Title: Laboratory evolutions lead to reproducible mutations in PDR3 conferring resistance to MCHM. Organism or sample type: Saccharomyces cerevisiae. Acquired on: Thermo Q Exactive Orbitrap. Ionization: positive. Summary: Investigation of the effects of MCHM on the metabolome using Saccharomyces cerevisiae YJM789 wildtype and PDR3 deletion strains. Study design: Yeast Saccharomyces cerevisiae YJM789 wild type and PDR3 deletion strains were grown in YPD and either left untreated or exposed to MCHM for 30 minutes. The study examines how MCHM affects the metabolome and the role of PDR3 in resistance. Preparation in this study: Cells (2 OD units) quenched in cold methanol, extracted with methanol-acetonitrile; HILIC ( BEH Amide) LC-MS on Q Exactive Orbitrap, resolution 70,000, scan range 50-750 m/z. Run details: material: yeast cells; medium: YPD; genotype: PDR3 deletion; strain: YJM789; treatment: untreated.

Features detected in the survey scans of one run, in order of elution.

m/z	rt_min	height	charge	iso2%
262.180	0.30	7.9e4	-	-
341.157	0.30	6.6e4	-	-
211.108	0.32	4.8e5	-	-
437.194	0.32	4.6e5	1	-
522.598	0.32	3.5e5	-	-
239.100	0.32	3.3e5	-	-
174.014	0.32	2.6e5	-	-
113.035	0.32	2.0e5	-	-
523.325	0.32	1.8e5	-	-
131.047	0.32	1.5e5	-	-
245.059	0.32	1.1e5	-	-
403.194	0.32	1.0e5	-	-
314.342	0.32	9.1e4	-	-
381.188	0.32	8.6e4	-	-
246.243	0.32	8.0e4	-	-
399.199	0.32	7.9e4	-	-
439.230	0.32	7.9e4	-	-
275.278	0.32	7.6e4	-	-
317.134	0.32	7.0e4	-	-
84.045	0.33	7.4e5	-	-
123.048	0.33	3.4e5	-	-
525.304	0.33	2.7e5	-	-
189.988	0.33	1.8e5	-	-
159.113	0.33	1.6e5	-	-
286.311	0.33	1.6e5	-	-
397.184	0.33	1.0e5	-	-
247.129	0.33	8.7e4	-	-
385.184	0.33	8.5e4	-	-
144.066	0.34	1.6e6	1	93
170.093	0.34	4.2e5	-	-
368.425	0.34	3.4e5	1	-
102.056	0.34	3.2e5	-	-
471.221	0.34	1.5e5	-	-
61.049	0.34	1.4e5	-	-
425.215	0.34	1.4e5	-	-
443.226	0.34	1.0e5	-	-
369.225	0.34	1.0e5	-	-
172.061	0.34	8.9e4	-	-
383.204	0.34	8.2e4	-	-
441.209	0.34	7.9e4	-	-
